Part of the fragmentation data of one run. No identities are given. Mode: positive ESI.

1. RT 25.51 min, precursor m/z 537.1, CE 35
361.1 (100)

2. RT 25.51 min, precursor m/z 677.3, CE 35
663.3 (16), 659.9 (28), 659.1 (100), 648.7 (13), 645.2 (65), 627.0 (69), 609.1 (15), 553.6 (13), 520.3 (22), 449.4 (13)

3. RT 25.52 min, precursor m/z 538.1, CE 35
362.1 (48), 361.1 (100)

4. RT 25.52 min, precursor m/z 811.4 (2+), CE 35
1165.5 (21), 1164.5 (13), 1066.5 (8), 788.6 (17), 737.1 (100), 736.4 (41), 722.8 (13), 680.5 (55), 679.8 (19), 666.1 (12)

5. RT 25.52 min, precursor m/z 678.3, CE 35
663.8 (62), 660.2 (100), 646.2 (95), 628.2 (96), 617.7 (24), 599.8 (22), 587.2 (44), 528.8 (25), 521.6 (36), 318.1 (23)

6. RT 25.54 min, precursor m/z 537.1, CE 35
361.1 (100)

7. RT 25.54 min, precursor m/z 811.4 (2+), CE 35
1165.5 (20), 1164.6 (9), 793.6 (10), 788.5 (26), 737.6 (33), 736.8 (100), 722.8 (15), 681.0 (15), 680.2 (56), 666.1 (17)

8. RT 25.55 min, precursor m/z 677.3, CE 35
659.2 (100), 656.2 (16), 645.2 (85), 641.1 (24), 627.1 (66), 522.2 (12), 520.1 (12), 501.0 (12), 305.4 (10), 289.3 (8)

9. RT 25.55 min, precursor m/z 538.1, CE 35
362.1 (54), 361.1 (100)

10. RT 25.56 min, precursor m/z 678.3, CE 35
660.1 (100), 656.9 (34), 654.5 (25), 653.0 (36), 646.5 (77), 645.8 (60), 642.9 (41), 628.1 (45), 442.0 (21), 414.0 (17)

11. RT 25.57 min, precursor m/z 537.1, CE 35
361.1 (100)

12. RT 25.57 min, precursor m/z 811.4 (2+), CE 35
1165.6 (19), 1164.5 (12), 793.9 (10), 788.5 (26), 737.4 (28), 736.7 (100), 722.7 (12), 681.0 (13), 680.2 (57), 666.1 (13)

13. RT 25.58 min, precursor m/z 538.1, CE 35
362.1 (61), 361.1 (100)

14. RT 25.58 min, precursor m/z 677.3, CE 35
659.1 (71), 645.2 (100), 640.9 (16), 627.3 (68), 609.2 (6), 603.9 (6), 488.3 (6), 453.0 (5), 391.8 (5), 317.4 (8)

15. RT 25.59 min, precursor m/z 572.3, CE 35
554.2 (21), 543.3 (12), 542.4 (36), 497.2 (5), 443.2 (100), 425.3 (7), 340.3 (8), 308.3 (6), 265.3 (5), 247.1 (5)

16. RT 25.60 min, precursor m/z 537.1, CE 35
361.1 (100)

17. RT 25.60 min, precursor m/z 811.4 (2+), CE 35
1165.5 (14), 1164.5 (9), 793.6 (10), 788.3 (14), 737.4 (23), 736.8 (100), 722.7 (10), 680.6 (50), 679.8 (14), 666.2 (16)

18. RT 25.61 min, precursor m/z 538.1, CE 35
362.1 (100), 361.1 (67)

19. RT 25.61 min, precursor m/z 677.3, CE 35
659.1 (77), 654.2 (7), 647.1 (6), 645.2 (100), 627.2 (59), 601.3 (13), 520.0 (8), 488.3 (5), 462.3 (5), 285.2 (5)

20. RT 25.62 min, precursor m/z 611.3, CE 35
579.2 (38), 450.1 (100), 449.2 (50), 448.2 (19), 438.2 (11), 399.2 (79), 398.2 (67), 397.2 (29), 366.2 (10), 195.1 (12)

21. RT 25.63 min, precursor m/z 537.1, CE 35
361.1 (100)

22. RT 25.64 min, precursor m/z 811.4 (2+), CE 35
1165.6 (21), 1164.6 (9), 793.7 (10), 788.5 (18), 737.5 (33), 736.7 (100), 722.9 (24), 681.0 (15), 680.2 (53), 666.4 (20)

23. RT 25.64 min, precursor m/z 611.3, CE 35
579.2 (53), 450.1 (100), 449.2 (76), 448.2 (27), 438.2 (17), 399.2 (99), 398.2 (73), 397.2 (49), 367.2 (14), 195.1 (19)

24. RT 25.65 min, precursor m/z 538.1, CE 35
362.1 (100), 361.1 (44)

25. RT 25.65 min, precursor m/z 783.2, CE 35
607.1 (5), 359.1 (100), 344.0 (14), 343.1 (2)

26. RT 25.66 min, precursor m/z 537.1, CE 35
361.1 (100)

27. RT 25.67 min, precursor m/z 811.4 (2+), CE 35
1222.5 (8), 1165.5 (18), 1066.6 (8), 793.6 (9), 788.5 (21), 737.0 (100), 736.4 (18), 722.7 (12), 680.3 (54), 666.2 (15)

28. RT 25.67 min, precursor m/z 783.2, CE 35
607.1 (5), 359.2 (100), 344.1 (12), 343.2 (3)

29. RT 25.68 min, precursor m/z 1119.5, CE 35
1102.6 (20), 1081.1 (100), 1001.2 (5), 911.4 (32), 859.4 (77), 787.2 (37), 753.6 (28), 686.9 (65), 451.3 (19), 416.2 (25)

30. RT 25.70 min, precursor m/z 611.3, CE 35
579.3 (50), 450.2 (100), 449.2 (65), 448.3 (24), 438.2 (12), 399.3 (84), 398.2 (80), 397.2 (40), 367.3 (12), 195.1 (19)

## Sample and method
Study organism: Spinacia oleracea
Mass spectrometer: LTQ-FT (Thermo Fisher Scientific)
Sample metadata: organism: Spinacia oleracea; tissue: leaf; cultivar: Kanaji
Title: Comparison of leaf metabolites among spinach varieties
Accession: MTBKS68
